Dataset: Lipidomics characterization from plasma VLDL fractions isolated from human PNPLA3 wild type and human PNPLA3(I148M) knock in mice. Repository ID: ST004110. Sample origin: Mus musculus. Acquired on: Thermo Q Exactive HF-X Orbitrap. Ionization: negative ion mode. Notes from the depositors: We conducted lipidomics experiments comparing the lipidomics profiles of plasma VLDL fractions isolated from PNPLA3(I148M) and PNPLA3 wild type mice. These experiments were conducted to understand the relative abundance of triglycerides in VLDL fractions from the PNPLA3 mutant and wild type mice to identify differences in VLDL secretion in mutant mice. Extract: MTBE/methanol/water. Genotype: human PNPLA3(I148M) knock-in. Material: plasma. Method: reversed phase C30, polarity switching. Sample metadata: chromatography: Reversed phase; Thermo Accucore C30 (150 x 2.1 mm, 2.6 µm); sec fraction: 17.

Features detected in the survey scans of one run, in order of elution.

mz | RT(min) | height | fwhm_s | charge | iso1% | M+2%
247.094 | 20.40 | 6.9e4 | 13 | - | - | -
522.911 | 20.42 | 7.7e4 | 24 | - | - | -
557.503 | 20.42 | 6.2e4 | 15 | - | - | -
552.545 | 20.43 | 1.0e5 | 96 | - | - | -
225.897 | 20.43 | 9.0e4 | 12 | - | - | -
300.976 | 20.43 | 8.7e4 | 31 | - | - | -
362.942 | 20.43 | 8.4e4 | 29 | - | - | -
854.962 | 20.43 | 8.0e4 | 16 | - | - | -
548.883 | 20.43 | 6.4e4 | 7 | - | - | -
243.060 | 20.45 | 1.1e5 | 123 | - | - | -
257.126 | 20.45 | 9.3e4 | 18 | - | - | -
594.592 | 20.45 | 7.6e4 | 14 | - | - | -
482.467 | 20.45 | 6.1e4 | 11 | - | - | -
594.964 | 20.45 | 5.9e4 | 7 | - | - | -
525.471 | 20.46 | 1.1e5 | 10 | - | - | -
467.948 | 20.46 | 9.2e4 | 49 | - | - | -
344.091 | 20.46 | 8.7e4 | 8 | - | - | -
568.541 | 20.46 | 7.4e4 | 12 | - | - | -
384.084 | 20.48 | 1.3e5 | 14 | - | - | -
995.880 | 20.48 | 1.2e5 | 6 | - | - | -
500.907 | 20.48 | 9.8e4 | 8 | - | - | -
556.871 | 20.48 | 8.9e4 | 15 | - | - | -
466.945 | 20.48 | 8.6e4 | 23 | - | - | -
341.158 | 20.48 | 8.5e4 | 10 | - | - | -
542.855 | 20.48 | 8.4e4 | 14 | - | - | -
315.103 | 20.48 | 8.3e4 | 12 | - | - | -
470.913 | 20.48 | 7.3e4 | 17 | - | - | -
239.129 | 20.48 | 6.4e4 | 10 | - | - | -
315.082 | 20.49 | 8.7e4 | 14 | - | - | -
246.121 | 20.49 | 8.6e4 | 22 | - | - | -
724.690 | 20.49 | 8.3e4 | 18 | - | - | -
508.894 | 20.49 | 7.8e4 | 13 | - | - | -
542.486 | 20.51 | 1.0e5 | 23 | - | - | -
327.093 | 20.51 | 7.3e4 | 9 | - | - | -
221.154 | 20.51 | 7.3e4 | 11 | - | - | -
346.997 | 20.51 | 6.9e4 | 6 | - | - | -
494.852 | 20.51 | 6.1e4 | 8 | - | - | -
367.907 | 20.52 | 1.0e5 | 39 | - | - | -
238.008 | 20.52 | 6.5e4 | 11 | - | - | -
731.623 | 20.54 | 1.0e5 | 24 | - | - | -
486.952 | 20.54 | 8.4e4 | 6 | - | - | -
456.898 | 20.54 | 8.3e4 | 19 | - | - | -
225.897 | 20.54 | 8.3e4 | 15 | - | - | -
490.859 | 20.54 | 6.5e4 | 3 | - | - | -
756.946 | 20.56 | 8.3e4 | 10 | - | - | -
568.892 | 20.56 | 8.2e4 | 16 | - | - | -
421.943 | 20.56 | 7.8e4 | 10 | - | - | -
246.978 | 20.56 | 7.4e4 | 19 | - | - | -
429.136 | 20.58 | 7.4e4 | 6 | - | - | -
245.989 | 20.59 | 1.1e5 | 14 | - | - | -
401.926 | 20.59 | 5.6e4 | 9 | - | - | -
249.023 | 20.62 | 1.4e5 | 56 | - | - | -
498.785 | 20.62 | 1.2e5 | 7 | - | - | -
346.872 | 20.64 | 2.1e5 | 10 | - | - | -
604.851 | 20.64 | 7.9e4 | 44 | - | - | -
400.910 | 20.64 | 7.3e4 | 9 | - | - | -
840.947 | 20.64 | 7.1e4 | 11 | - | - | -
470.914 | 20.64 | 6.2e4 | 6 | - | - | -
595.568 | 20.65 | 2.0e5 | 94 | - | - | -
624.603 | 20.65 | 8.9e4 | 24 | - | - | -
249.118 | 20.65 | 8.8e4 | 24 | - | - | -
536.930 | 20.67 | 1.0e5 | 45 | - | - | -
609.585 | 20.67 | 7.8e4 | 12 | - | - | -
427.156 | 20.68 | 7.8e4 | 7 | - | - | -
400.109 | 20.68 | 6.8e4 | 6 | - | - | -
262.075 | 20.70 | 8.2e4 | 8 | - | - | -
486.423 | 20.70 | 7.9e4 | 9 | - | - | -
618.868 | 20.70 | 7.2e4 | 5 | - | - | -
724.874 | 20.71 | 5.6e4 | 8 | - | - | -
386.130 | 20.73 | 9.7e4 | 24 | - | - | -
596.572 | 20.73 | 8.7e4 | 28 | - | - | -
457.167 | 20.73 | 8.2e4 | 6 | - | - | -
608.847 | 20.74 | 8.2e4 | 14 | - | - | -
385.135 | 20.74 | 6.3e4 | 3 | - | - | -
250.981 | 20.76 | 9.0e4 | 8 | - | - | -
276.104 | 20.76 | 7.3e4 | 19 | - | - | -
317.966 | 20.77 | 1.1e5 | 16 | - | - | -
345.983 | 20.77 | 5.4e4 | 7 | - | - | -
341.158 | 20.79 | 6.8e4 | 7 | - | - | -
542.855 | 20.80 | 9.7e4 | 7 | - | - | -
793.630 | 20.80 | 9.5e4 | 67 | - | - | -
329.097 | 20.80 | 9.5e4 | 8 | - | - | -
262.124 | 20.80 | 9.5e4 | 25 | - | - | -
557.503 | 20.80 | 9.0e4 | 18 | - | - | -
613.566 | 20.80 | 8.6e4 | 14 | - | - | -
780.753 | 20.80 | 8.3e4 | 7 | - | - | -
227.093 | 20.80 | 6.7e4 | 8 | - | - | -
285.968 | 20.81 | 1.3e5 | 9 | - | - | -
439.889 | 20.81 | 1.1e5 | 33 | - | - | -
346.998 | 20.81 | 1.0e5 | 22 | - | - | -
514.894 | 20.81 | 9.8e4 | 29 | - | - | -
510.883 | 20.81 | 9.3e4 | 15 | - | - | -
486.952 | 20.81 | 9.2e4 | 25 | - | - | -
427.156 | 20.81 | 8.8e4 | 29 | - | - | -
317.082 | 20.81 | 8.4e4 | 29 | - | - | -
258.121 | 20.81 | 6.0e4 | 11 | - | - | -
508.894 | 20.83 | 1.2e5 | 23 | - | - | -
399.150 | 20.83 | 1.1e5 | 7 | - | - | -
525.471 | 20.83 | 1.0e5 | 24 | - | - | -
863.844 | 20.83 | 7.2e4 | 5 | - | - | -
365.135 | 20.83 | 7.0e4 | 11 | - | - | -
500.907 | 20.84 | 2.1e5 | 9 | - | - | -
484.955 | 20.84 | 2.0e5 | 19 | - | - | -
471.943 | 20.84 | 1.8e5 | 6 | - | - | -
794.952 | 20.84 | 1.7e5 | 5 | - | - | -
586.838 | 20.84 | 1.6e5 | 22 | - | - | -
556.871 | 20.84 | 1.6e5 | 6 | - | - | -
743.596 | 20.84 | 1.4e5 | 39 | - | - | -
514.922 | 20.84 | 1.4e5 | 10 | - | - | -
248.937 | 20.84 | 1.4e5 | 10 | - | - | -
492.856 | 20.84 | 1.3e5 | 22 | - | - | -
494.853 | 20.84 | 1.2e5 | 16 | - | - | -
460.892 | 20.84 | 1.2e5 | 13 | - | - | -
262.990 | 20.84 | 1.2e5 | 12 | - | - | -
584.841 | 20.84 | 1.1e5 | 5 | - | - | -
588.836 | 20.84 | 1.1e5 | 19 | - | - | -
548.883 | 20.84 | 1.1e5 | 13 | - | - | -
530.935 | 20.84 | 1.0e5 | 10 | - | - | -
508.869 | 20.84 | 9.8e4 | 13 | - | - | -
490.859 | 20.84 | 9.7e4 | 18 | - | - | -
458.895 | 20.84 | 9.4e4 | 40 | - | - | -
506.873 | 20.84 | 9.1e4 | 12 | - | - | -
649.651 | 20.84 | 8.8e4 | 19 | - | - | -
771.965 | 20.84 | 8.5e4 | 6 | - | - | -
362.942 | 20.84 | 8.4e4 | 9 | - | - | -
246.121 | 20.84 | 8.2e4 | 13 | - | - | -
598.548 | 20.84 | 8.1e4 | 10 | - | - | -
535.935 | 20.84 | 8.0e4 | 25 | - | - | -
321.944 | 20.84 | 8.0e4 | 5 | - | - | -
371.169 | 20.84 | 7.8e4 | 10 | - | - | -
532.932 | 20.84 | 6.7e4 | 11 | - | - | -
333.938 | 20.86 | 1.0e5 | 15 | - | - | -
737.582 | 20.86 | 9.7e4 | 18 | - | - | -
372.127 | 20.86 | 9.2e4 | 13 | - | - | -
358.086 | 20.86 | 9.1e4 | 27 | - | - | -
534.868 | 20.86 | 8.9e4 | 9 | - | - | -
440.419 | 20.86 | 5.4e4 | 13 | - | - | -
241.095 | 20.87 | 1.4e5 | 17 | - | - | -
456.898 | 20.87 | 1.1e5 | 18 | - | - | -
608.847 | 20.87 | 8.9e4 | 18 | - | - | -
213.099 | 20.87 | 6.5e4 | 29 | - | - | -
472.913 | 20.87 | 6.1e4 | 8 | - | - | -
315.082 | 20.89 | 1.0e5 | 60 | - | - | -
568.892 | 20.89 | 8.7e4 | 11 | - | - | -
677.682 | 20.89 | 5.7e4 | 15 | - | - | -
224.955 | 20.90 | 1.5e5 | 24 | - | - | -
249.118 | 20.92 | 1.0e5 | 44 | - | - | -
201.149 | 20.92 | 5.9e4 | 8 | - | - | -
231.049 | 20.93 | 9.5e4 | 19 | - | - | -
568.541 | 20.93 | 6.1e4 | 5 | - | - | -
238.008 | 20.93 | 6.0e4 | 9 | - | - | -
514.455 | 20.95 | 1.0e5 | 21 | - | - | -
536.929 | 20.95 | 9.5e4 | 16 | - | - | -
626.581 | 20.95 | 9.0e4 | 14 | - | - | -
250.160 | 20.96 | 8.8e4 | 19 | - | - | -
798.608 | 20.98 | 1.1e5 | 22 | - | - | -
362.876 | 20.98 | 1.0e5 | 80 | - | - | -
247.094 | 20.98 | 8.8e4 | 25 | - | - | -
763.607 | 20.98 | 6.8e4 | 5 | - | - | -
203.021 | 20.98 | 6.3e4 | 7 | - | - | -
584.907 | 20.99 | 9.3e4 | 8 | - | - | -
361.149 | 20.99 | 8.0e4 | 12 | - | - | -
574.885 | 20.99 | 7.0e4 | 12 | - | - | -
248.936 | 21.01 | 1.1e5 | 4 | - | - | -
399.150 | 21.01 | 7.4e4 | 9 | - | - | -
245.989 | 21.01 | 7.3e4 | 18 | - | - | -
553.522 | 21.02 | 8.9e4 | 7 | - | - | -
213.099 | 21.02 | 7.7e4 | 13 | - | - | -
227.982 | 21.02 | 6.4e4 | 8 | - | - | -
570.890 | 21.04 | 1.5e5 | 11 | - | - | -
606.849 | 21.04 | 1.3e5 | 11 | - | - | -
622.862 | 21.04 | 8.9e4 | 15 | - | - | -
680.666 | 21.04 | 8.2e4 | 7 | - | - | -
835.813 | 21.05 | 7.4e4 | 13 | - | - | -
618.868 | 21.07 | 1.2e5 | 12 | - | - | -
348.870 | 21.07 | 1.1e5 | 12 | - | - | -
225.897 | 21.07 | 8.9e4 | 23 | - | - | -
262.075 | 21.07 | 7.4e4 | 8 | - | - | -
259.105 | 21.07 | 6.6e4 | 7 | - | - | -
469.427 | 21.07 | 5.2e4 | 8 | - | - | -
262.990 | 21.08 | 6.6e4 | 6 | - | - | -
624.603 | 21.10 | 9.5e4 | 16 | - | - | -
457.167 | 21.10 | 8.0e4 | 5 | - | - | -
468.451 | 21.10 | 7.2e4 | 28 | - | - | -
300.132 | 21.10 | 6.1e4 | 13 | - | - | -
497.440 | 21.11 | 8.6e4 | 22 | - | - | -
203.021 | 21.11 | 7.8e4 | 5 | - | - | -
315.142 | 21.12 | 1.1e5 | 14 | - | - | -
572.822 | 21.12 | 7.9e4 | 14 | - | - | -
371.169 | 21.14 | 8.0e4 | 5 | - | - | -
212.911 | 21.15 | 1.1e5 | 15 | - | - | -
239.129 | 21.15 | 8.4e4 | 37 | - | - | -
276.104 | 21.15 | 8.3e4 | 27 | - | - | -
290.111 | 21.15 | 7.9e4 | 6 | - | - | -
327.093 | 21.17 | 8.9e4 | 16 | - | - | -
246.978 | 21.17 | 8.5e4 | 42 | - | - | -
264.096 | 21.17 | 6.4e4 | 6 | - | - | -
852.965 | 21.18 | 1.5e5 | 17 | - | - | -
300.082 | 21.18 | 1.4e5 | 52 | - | - | -
522.912 | 21.18 | 1.3e5 | 14 | - | - | -
466.945 | 21.18 | 1.2e5 | 41 | - | - | -
317.966 | 21.18 | 1.1e5 | 13 | - | - | -
472.912 | 21.18 | 1.1e5 | 10 | - | - | -
613.567 | 21.18 | 1.1e5 | 24 | - | - | -
566.561 | 21.18 | 1.0e5 | 67 | - | - | -
402.885 | 21.18 | 8.5e4 | 9 | - | - | -
494.854 | 21.18 | 8.5e4 | 12 | - | - | -
329.098 | 21.18 | 8.4e4 | 9 | - | - | -
552.545 | 21.18 | 7.7e4 | 10 | - | - | -
357.228 | 21.18 | 7.4e4 | 7 | - | - | -
506.873 | 21.18 | 7.0e4 | 10 | - | - | -
641.599 | 21.20 | 1.2e5 | 10 | - | - | -
329.159 | 21.20 | 1.1e5 | 41 | - | - | -
358.086 | 21.20 | 1.0e5 | 5 | - | - | -
652.634 | 21.20 | 1.0e5 | 11 | - | - | -
262.124 | 21.20 | 9.6e4 | 7 | - | - | -
301.526 | 21.20 | 8.9e4 | 23 | - | - | -
266.911 | 21.20 | 8.4e4 | 16 | - | - | -
486.952 | 21.20 | 7.8e4 | 17 | - | - | -
258.121 | 21.20 | 7.5e4 | 16 | - | - | -
536.864 | 21.21 | 1.9e5 | 32 | - | - | -
656.887 | 21.21 | 1.4e5 | 25 | - | - | -
736.586 | 21.21 | 1.3e5 | 114 | - | - | -
719.587 | 21.21 | 1.2e5 | 25 | - | - | -
344.091 | 21.21 | 1.2e5 | 35 | - | - | -
278.111 | 21.21 | 1.2e5 | 152 | - | - | -
763.605 | 21.21 | 8.6e4 | 11 | - | - | -
280.931 | 21.21 | 8.1e4 | 11 | - | - | -
308.916 | 21.21 | 7.2e4 | 9 | - | - | -
224.954 | 21.23 | 1.6e5 | 3 | - | - | -
399.960 | 21.23 | 1.5e5 | 16 | - | - | -
250.981 | 21.23 | 1.2e5 | 49 | - | - | -
480.960 | 21.23 | 1.2e5 | 16 | - | - | -
458.895 | 21.23 | 1.1e5 | 19 | - | - | -
854.962 | 21.23 | 1.1e5 | 61 | - | - | -
807.782 | 21.23 | 1.1e5 | 37 | - | - | -
470.913 | 21.23 | 9.1e4 | 12 | - | - | -
266.075 | 21.23 | 8.7e4 | 10 | - | - | -
489.930 | 21.23 | 8.3e4 | 10 | - | - | -
836.813 | 21.23 | 7.5e4 | 9 | - | - | -
710.651 | 21.23 | 6.9e4 | 13 | - | - | -
374.907 | 21.24 | 2.0e5 | 8 | - | - | -
250.965 | 21.24 | 1.9e5 | 17 | - | - | -
346.998 | 21.24 | 1.3e5 | 17 | - | - | -
294.953 | 21.24 | 1.3e5 | 9 | - | - | -
428.102 | 21.24 | 1.2e5 | 24 | - | - | -
622.624 | 21.24 | 1.2e5 | 10 | - | - | -
362.942 | 21.24 | 1.1e5 | 25 | - | - | -
468.898 | 21.24 | 1.1e5 | 9 | - | - | -
212.988 | 21.24 | 1.0e5 | 24 | - | - | -
608.608 | 21.24 | 1.0e5 | 35 | - | - | -
439.890 | 21.24 | 9.8e4 | 29 | - | - | -
301.077 | 21.24 | 9.0e4 | 14 | - | - | -
669.629 | 21.24 | 8.1e4 | 6 | - | - | -
532.931 | 21.24 | 5.8e4 | 5 | - | - | -
442.895 | 21.25 | 1.6e5 | 11 | - | - | -
285.967 | 21.25 | 1.5e5 | 17 | - | - | -
287.070 | 21.25 | 1.5e5 | 22 | - | - | -
257.126 | 21.25 | 1.2e5 | 24 | - | - | -
262.990 | 21.25 | 1.2e5 | 14 | - | - | -
333.939 | 21.25 | 1.2e5 | 10 | - | - | -
456.898 | 21.25 | 1.1e5 | 41 | - | - | -
396.892 | 21.25 | 1.1e5 | 10 | - | - | -
535.936 | 21.25 | 1.1e5 | 8 | - | - | -
342.053 | 21.25 | 1.1e5 | 14 | - | - | -
286.027 | 21.25 | 1.0e5 | 10 | - | - | -
386.130 | 21.25 | 9.1e4 | 19 | - | - | -
365.135 | 21.25 | 8.6e4 | 16 | - | - | -
401.926 | 21.25 | 8.2e4 | 14 | - | - | -
221.154 | 21.25 | 8.1e4 | 25 | - | - | -
269.140 | 21.25 | 7.7e4 | 19 | - | - | -
467.948 | 21.27 | 1.7e5 | 12 | 2 | 44 | -
204.970 | 21.27 | 1.5e5 | 12 | - | - | -
421.943 | 21.27 | 1.4e5 | 8 | - | - | -
472.936 | 21.27 | 1.4e5 | 25 | - | - | -
331.113 | 21.27 | 1.1e5 | 11 | - | - | -
510.882 | 21.27 | 1.1e5 | 13 | - | - | -
279.010 | 21.27 | 9.7e4 | 7 | - | - | -
514.894 | 21.27 | 9.5e4 | 8 | - | - | -
414.985 | 21.27 | 9.0e4 | 7 | - | - | -
371.169 | 21.27 | 8.5e4 | 20 | - | - | -
536.885 | 21.27 | 8.3e4 | 12 | - | - | -
713.622 | 21.27 | 8.0e4 | 12 | - | - | -
343.926 | 21.27 | 7.8e4 | 6 | - | - | -
361.149 | 21.27 | 7.7e4 | 18 | - | - | -
312.919 | 21.27 | 7.5e4 | 16 | - | - | -
400.910 | 21.27 | 7.2e4 | 21 | - | - | -
435.895 | 21.27 | 6.9e4 | 10 | - | - | -
341.159 | 21.27 | 6.8e4 | 16 | - | - | -
407.146 | 21.27 | 5.9e4 | 6 | - | - | -
585.535 | 21.28 | 1.3e5 | 17 | - | - | -
588.836 | 21.28 | 1.1e5 | 39 | - | - | -
490.859 | 21.28 | 1.1e5 | 16 | - | - | -
304.127 | 21.28 | 9.8e4 | 47 | - | - | -
542.855 | 21.28 | 8.2e4 | 27 | - | - | -
274.977 | 21.28 | 8.2e4 | 15 | - | - | -
238.008 | 21.28 | 6.5e4 | 12 | - | - | -
201.113 | 21.28 | 5.5e4 | 9 | - | - | -
454.436 | 21.30 | 9.9e4 | 13 | - | - | -
248.828 | 21.30 | 9.9e4 | 40 | - | - | -
506.873 | 21.30 | 8.6e4 | 14 | - | - | -
229.937 | 21.30 | 7.3e4 | 14 | - | - | -
538.530 | 21.30 | 6.3e4 | 7 | - | - | -
300.976 | 21.31 | 1.2e5 | 55 | - | - | -
586.838 | 21.31 | 1.1e5 | 24 | - | - | -
534.867 | 21.31 | 9.9e4 | 4 | - | - | -
580.576 | 21.31 | 9.2e4 | 33 | - | - | -
566.893 | 21.31 | 6.0e4 | 7 | - | - | -
248.937 | 21.33 | 1.5e5 | 8 | - | - | -
250.160 | 21.33 | 1.1e5 | 25 | - | - | -
247.794 | 21.33 | 1.0e5 | 18 | - | - | -
737.582 | 21.33 | 8.0e4 | 21 | - | - | -
246.121 | 21.33 | 6.7e4 | 11 | - | - | -
286.116 | 21.34 | 8.3e4 | 20 | - | - | -
203.021 | 21.34 | 6.7e4 | 24 | - | - | -
249.214 | 21.39 | 1.3e5 | 5 | - | - | -
249.023 | 21.39 | 1.2e5 | 8 | - | - | -
262.124 | 21.40 | 7.1e4 | 13 | - | - | -
224.954 | 21.42 | 1.6e5 | 6 | - | - | -
213.099 | 21.42 | 8.2e4 | 11 | - | - | -
798.608 | 21.43 | 1.0e5 | 19 | - | - | -
544.967 | 21.43 | 6.1e4 | 11 | - | - | -
212.911 | 21.44 | 1.9e5 | 6 | - | - | -
529.472 | 21.44 | 1.1e5 | 55 | - | - | -
317.966 | 21.44 | 9.5e4 | 23 | - | - | -
503.907 | 21.44 | 7.4e4 | 8 | - | - | -
472.408 | 21.44 | 5.4e4 | 9 | - | - | -
248.949 | 21.46 | 2.0e5 | 17 | - | - | -
586.903 | 21.46 | 1.0e5 | 18 | - | - | -
606.849 | 21.47 | 1.2e5 | 15 | - | - | -
249.150 | 21.47 | 6.7e4 | 4 | - | - | -
584.907 | 21.49 | 1.1e5 | 9 | - | - | -
735.725 | 21.49 | 8.1e4 | 12 | - | - | -
624.603 | 21.49 | 7.9e4 | 25 | - | - | -
891.874 | 21.49 | 7.5e4 | 4 | - | - | -
570.890 | 21.50 | 1.2e5 | 16 | - | - | -
266.911 | 21.50 | 8.1e4 | 11 | - | - | -
219.098 | 21.50 | 7.6e4 | 12 | - | - | -
594.592 | 21.52 | 1.1e5 | 32 | - | - | -
497.440 | 21.52 | 6.8e4 | 12 | - | - | -
241.144 | 21.52 | 6.2e4 | 8 | - | - | -
622.863 | 21.53 | 7.9e4 | 10 | - | - | -
626.580 | 21.55 | 1.3e5 | 38 | - | - | -
620.865 | 21.55 | 1.1e5 | 28 | - | - | -
372.127 | 21.55 | 9.8e4 | 36 | - | - | -
315.142 | 21.55 | 7.8e4 | 11 | - | - | -
838.950 | 21.55 | 7.7e4 | 7 | - | - | -
572.888 | 21.56 | 1.2e5 | 14 | - | - | -
308.916 | 21.56 | 1.1e5 | 14 | - | - | -
522.912 | 21.56 | 8.7e4 | 16 | - | - | -
303.914 | 21.58 | 1.6e5 | 38 | - | - | -
245.989 | 21.58 | 9.7e4 | 14 | - | - | -
568.892 | 21.58 | 7.9e4 | 17 | - | - | -
313.163 | 21.58 | 5.2e4 | 9 | - | - | -
331.113 | 21.59 | 1.0e5 | 11 | - | - | -
586.838 | 21.59 | 1.0e5 | 10 | - | - | -
536.929 | 21.59 | 8.5e4 | 14 | - | - | -
262.075 | 21.59 | 8.3e4 | 7 | - | - | -
514.922 | 21.61 | 1.3e5 | 18 | - | - | -
244.107 | 21.61 | 1.0e5 | 96 | - | - | -
267.011 | 21.61 | 1.0e5 | 11 | - | - | -
312.919 | 21.61 | 9.5e4 | 6 | - | - | -
514.894 | 21.61 | 8.8e4 | 11 | - | - | -
535.935 | 21.61 | 8.5e4 | 9 | - | - | -
385.135 | 21.61 | 8.1e4 | 26 | - | - | -
470.913 | 21.61 | 7.6e4 | 8 | - | - | -
386.130 | 21.62 | 9.0e4 | 28 | - | - | -
808.785 | 21.62 | 9.0e4 | 18 | - | - | -
654.612 | 21.62 | 8.3e4 | 4 | - | - | -
257.125 | 21.62 | 7.8e4 | 14 | - | - | -
227.093 | 21.62 | 7.3e4 | 8 | - | - | -
444.973 | 21.62 | 6.6e4 | 14 | - | - | -
384.084 | 21.64 | 1.2e5 | 27 | - | - | -
490.859 | 21.64 | 1.2e5 | 7 | - | - | -
346.998 | 21.64 | 1.1e5 | 12 | - | - | -
333.939 | 21.64 | 8.7e4 | 13 | - | - | -
421.943 | 21.64 | 6.7e4 | 4 | - | - | -
506.873 | 21.64 | 6.6e4 | 11 | - | - | -
357.228 | 21.64 | 6.1e4 | 13 | - | - | -
264.934 | 21.65 | 1.3e5 | 78 | - | - | -
367.907 | 21.65 | 1.1e5 | 51 | - | - | -
221.154 | 21.65 | 1.1e5 | 18 | - | - | -
713.622 | 21.65 | 1.0e5 | 20 | - | - | -
212.988 | 21.65 | 9.9e4 | 9 | - | - | -
280.931 | 21.65 | 9.2e4 | 10 | - | - | -
578.871 | 21.65 | 8.5e4 | 6 | - | - | -
248.730 | 21.66 | 1.8e5 | 12 | - | - | -
482.467 | 21.66 | 9.2e4 | 4 | - | - | -
249.035 | 21.66 | 8.7e4 | 7 | - | - | -
247.794 | 21.66 | 7.5e4 | 15 | - | - | -
529.473 | 21.68 | 1.2e5 | 20 | - | - | -
248.828 | 21.68 | 1.1e5 | 17 | - | - | -
508.894 | 21.68 | 1.0e5 | 48 | - | - | -
358.086 | 21.68 | 1.0e5 | 25 | - | - | -
400.109 | 21.68 | 9.4e4 | 11 | - | - | -
715.615 | 21.68 | 9.2e4 | 8 | - | - | -
248.937 | 21.69 | 1.7e5 | 9 | - | - | -
213.099 | 21.69 | 8.7e4 | 34 | - | - | -
253.089 | 21.69 | 7.6e4 | 12 | - | - | -
504.878 | 21.69 | 7.4e4 | 8 | - | - | -
